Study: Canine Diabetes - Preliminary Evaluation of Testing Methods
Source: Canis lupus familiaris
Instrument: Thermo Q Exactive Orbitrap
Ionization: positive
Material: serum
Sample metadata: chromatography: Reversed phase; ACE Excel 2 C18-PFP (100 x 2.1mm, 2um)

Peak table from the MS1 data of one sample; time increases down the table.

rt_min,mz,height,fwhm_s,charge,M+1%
10.01,160.5303,1.3e5,4,-,-
10.01,84.0576,1.1e5,4,-,-
10.01,132.5121,1.1e5,3,-,-
10.01,181.0438,9.7e4,3,-,-
10.01,197.1533,9.2e4,8,-,-
10.02,169.1219,1.9e5,31,-,-
10.02,377.1851,1.8e5,4,-,-
10.02,428.3030,8.2e4,8,2,66
10.03,265.0811,3.2e5,4,1,16
10.03,216.1954,2.1e5,3,-,-
10.03,151.1114,1.4e5,29,-,-
10.03,191.1638,1.0e5,4,-,-
10.04,263.1610,2.3e5,4,-,-
10.04,213.1465,1.3e5,4,-,-
10.04,162.0757,1.3e5,3,-,-
10.06,349.2573,1.5e5,3,-,-
10.06,191.1038,9.1e4,12,-,-
10.07,310.2004,2.4e5,3,-,-
10.07,237.1091,2.0e5,3,-,-
10.08,95.0438,3.2e5,39,-,-
10.08,82.5371,2.9e5,8,-,-
10.08,193.1220,1.5e5,5,-,-
10.08,73.5316,1.2e5,5,-,-
10.09,195.1375,4.4e5,3,-,-
10.09,135.1165,1.1e5,3,-,-
10.11,295.1511,1.2e5,3,-,-
10.12,225.1115,1.1e5,3,-,-
10.13,82.5371,3.1e5,4,-,-
10.13,162.0758,9.4e4,3,-,-
10.15,323.1456,1.5e5,4,-,-
10.15,186.0184,1.4e5,84,-,-
10.15,73.5316,1.4e5,5,-,-
10.16,79.0178,2.0e5,33,-,-
10.16,311.1456,2.0e5,4,-,-
10.16,115.1115,1.4e5,3,-,-
10.16,183.1376,8.8e4,14,-,-
10.17,209.1167,2.7e5,3,-,-
10.17,143.1064,1.4e5,18,-,-
10.17,347.2296,1.4e5,2,-,-
10.17,89.0081,1.3e5,23,-,-
10.18,103.5316,1.0e5,147,-,-
10.18,310.2003,9.4e4,3,-,-
10.20,73.5316,1.4e5,4,-,-
10.21,124.5435,2.2e5,219,-,-
10.23,349.2574,1.6e5,3,-,-
10.25,82.0192,1.1e5,22,-,-
10.26,90.5067,4.5e5,27,-,-
10.26,102.0610,3.3e5,59,-,-
10.26,95.0438,2.6e5,6,-,-
10.27,295.1510,9.6e4,5,-,-
10.28,221.0914,1.3e5,3,-,-
10.28,239.1634,9.6e4,4,-,-
10.28,435.3112,8.0e4,8,2,58
10.28,168.0671,8.0e4,5,-,-
10.28,413.2973,7.9e4,6,2,40
10.30,82.5371,3.2e5,7,-,-
10.31,83.5168,2.1e5,9,-,-
10.31,156.0417,9.8e4,61,-,-
10.31,384.2947,9.1e4,12,-,-
10.32,216.6061,8.6e5,4,2,24
10.32,317.2104,3.8e5,4,-,-
10.32,388.2685,3.1e5,2,-,-
10.32,170.0596,3.1e5,2,-,-
10.32,500.3783,2.0e5,5,1,25
10.32,175.0519,1.8e5,2,-,-
10.32,154.5387,1.6e5,2,-,-
10.32,109.1014,9.2e4,4,-,-
10.32,237.1467,8.2e4,5,-,-
10.32,291.1949,8.1e4,3,-,-
10.34,393.2240,2.0e5,4,-,-
10.34,225.6112,1.6e5,3,-,-
10.34,89.0081,1.4e5,8,-,-
10.34,227.1273,1.3e5,3,-,-
10.34,77.9985,1.3e5,37,-,-
10.34,171.1376,1.1e5,6,-,-
10.35,73.5316,1.5e5,9,-,-
10.35,249.1106,7.8e4,3,-,-
10.36,90.5067,5.0e5,7,-,-
10.36,381.1872,8.2e4,6,-,-
10.38,82.5371,3.0e5,5,-,-
10.38,291.2159,2.0e5,5,1,16
10.38,387.2730,1.7e5,3,-,-
10.38,427.2658,1.2e5,3,-,-
10.39,288.2161,2.5e5,3,-,-
10.39,94.5456,2.3e5,279,-,-
10.39,313.1977,1.9e5,5,-,-
10.39,308.2422,1.3e5,5,-,-
10.40,89.0081,1.5e5,12,-,-
10.41,95.0438,3.0e5,19,-,-
10.41,83.5168,2.2e5,6,-,-
10.41,213.1108,1.3e5,5,-,-
10.43,310.2002,2.1e5,3,-,-
10.43,169.0750,1.3e5,3,-,-
10.43,199.1323,1.1e5,4,-,-
10.44,250.1430,4.7e5,3,1,16
10.44,123.0802,2.6e5,5,-,-
10.44,181.1220,1.5e5,4,-,-
10.44,369.1877,9.9e4,5,-,-
10.44,144.1379,9.3e4,3,-,-
10.45,311.1457,1.9e5,11,-,-
